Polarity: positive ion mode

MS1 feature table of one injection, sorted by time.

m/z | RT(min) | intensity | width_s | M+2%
393.993 | 1.06 | 2.4e1 | 6 | -
143.033 | 1.06 | 7.4e0 | 6 | -
116.074 | 1.06 | 7.1e0 | 5 | -
130.049 | 1.07 | 2.4e1 | 3 | -
106.048 | 1.07 | 3.0e0 | 3 | -
147.076 | 1.08 | 1.9e1 | 4 | -
152.055 | 1.08 | 6.1e0 | 4 | -
306.000 | 1.09 | 2.1e1 | 7 | -
359.935 | 1.09 | 1.0e1 | 3 | -
234.961 | 1.09 | 9.1e0 | 4 | -
326.963 | 1.10 | 1.4e1 | 3 | -
128.035 | 1.10 | 5.1e0 | 3 | -
348.072 | 1.11 | 2.7e1 | 6 | -
543.141 | 1.11 | 1.7e1 | 4 | -
189.040 | 1.11 | 1.6e1 | 8 | -
101.024 | 1.11 | 9.1e0 | 5 | -
334.979 | 1.12 | 2.2e1 | 7 | -
113.968 | 1.12 | 2.2e1 | 7 | -
205.954 | 1.12 | 3.2e1 | 7 | -
157.013 | 1.12 | 2.4e1 | 6 | -
185.002 | 1.12 | 1.7e1 | 4 | -
261.054 | 1.12 | 1.6e1 | 5 | -
325.041 | 1.14 | 3.1e1 | 4 | -
111.042 | 1.14 | 7.1e0 | 5 | -
167.982 | 1.15 | 4.1e0 | 4 | -
115.040 | 1.16 | 1.3e1 | 5 | -
115.961 | 1.16 | 5.1e0 | 4 | -
202.956 | 1.17 | 1.0e1 | 5 | -
129.024 | 1.17 | 8.1e0 | 13 | -
114.075 | 1.19 | 5.9e0 | 5 | -
158.962 | 1.20 | 2.9e1 | 6 | -
114.971 | 1.20 | 1.2e1 | 6 | -
486.039 | 1.20 | 6.1e0 | 5 | -
241.889 | 1.21 | 4.1e0 | 4 | -
158.966 | 1.23 | 3.0e1 | 9 | -
259.960 | 1.23 | 9.2e0 | 4 | -
277.110 | 1.23 | 3.5e1 | 3 | -
128.955 | 1.23 | 3.1e1 | 10 | -
118.947 | 1.23 | 4.1e0 | 4 | -
145.929 | 1.24 | 9.4e0 | 4 | -
397.043 | 1.24 | 8.1e0 | 3 | -
405.992 | 1.24 | 7.1e0 | 5 | -
142.967 | 1.24 | 6.1e0 | 6 | -
152.058 | 1.26 | 3.6e1 | 3 | -
225.928 | 1.27 | 5.1e0 | 4 | -
110.014 | 1.27 | 5.1e0 | 6 | -
231.016 | 1.28 | 6.0e0 | 4 | -
457.886 | 1.28 | 3.0e0 | 4 | -
101.025 | 1.29 | 1.6e1 | 5 | -
130.046 | 1.29 | 1.7e1 | 4 | -
169.990 | 1.29 | 1.5e1 | 9 | -
322.086 | 1.29 | 1.4e1 | 3 | -
383.083 | 1.30 | 1.0e1 | 6 | -
223.067 | 1.30 | 6.8e0 | 5 | -
116.069 | 1.30 | 3.0e0 | 3 | -
136.058 | 1.31 | 2.1e1 | 4 | -
124.043 | 1.32 | 2.0e1 | 3 | -
451.047 | 1.32 | 1.0e1 | 3 | -
104.108 | 1.33 | 2.2e1 | 9 | -
406.986 | 1.33 | 7.1e0 | 6 | -
277.028 | 1.34 | 2.7e1 | 4 | -
127.042 | 1.34 | 1.1e1 | 6 | -
169.012 | 1.34 | 3.3e1 | 7 | -
114.974 | 1.34 | 1.5e1 | 6 | -
212.952 | 1.35 | 9.1e0 | 4 | -
113.026 | 1.36 | 1.8e1 | 3 | -
112.956 | 1.36 | 6.1e0 | 4 | -
128.952 | 1.37 | 2.6e1 | 7 | -
273.939 | 1.37 | 8.1e0 | 3 | -
117.933 | 1.37 | 8.1e0 | 8 | -
115.040 | 1.38 | 1.1e1 | 8 | -
438.005 | 1.38 | 3.0e0 | 4 | -
191.022 | 1.40 | 1.4e1 | 4 | -
175.030 | 1.40 | 1.2e1 | 5 | -
130.968 | 1.41 | 3.4e1 | 6 | -
396.031 | 1.41 | 1.2e1 | 4 | -
166.056 | 1.41 | 3.0e0 | 5 | -
104.054 | 1.42 | 2.6e1 | 4 | -
213.951 | 1.45 | 8.6e0 | 5 | -
113.968 | 1.46 | 2.6e1 | 5 | -
320.156 | 1.46 | 1.6e1 | 3 | -
187.027 | 1.47 | 2.1e1 | 3 | -
123.011 | 1.47 | 1.8e1 | 4 | -
277.032 | 1.47 | 1.7e1 | 4 | -
247.132 | 1.48 | 3.4e1 | 5 | -
435.980 | 1.48 | 1.4e1 | 4 | -
149.952 | 1.48 | 5.1e0 | 5 | -
394.997 | 1.49 | 3.7e1 | 3 | -
451.990 | 1.49 | 2.2e1 | 3 | -
436.985 | 1.49 | 1.6e1 | 2 | -
116.069 | 1.49 | 7.1e0 | 4 | -
391.987 | 1.50 | 2.5e1 | 4 | -
345.991 | 1.50 | 7.0e0 | 5 | -
230.997 | 1.51 | 3.0e1 | 4 | -
134.047 | 1.51 | 8.1e0 | 6 | -
263.959 | 1.51 | 3.0e1 | 5 | -
348.070 | 1.51 | 2.8e1 | 4 | -
402.897 | 1.52 | 5.2e0 | 5 | -
100.509 | 1.53 | 3.0e0 | 4 | -
143.963 | 1.54 | 2.2e1 | 7 | -
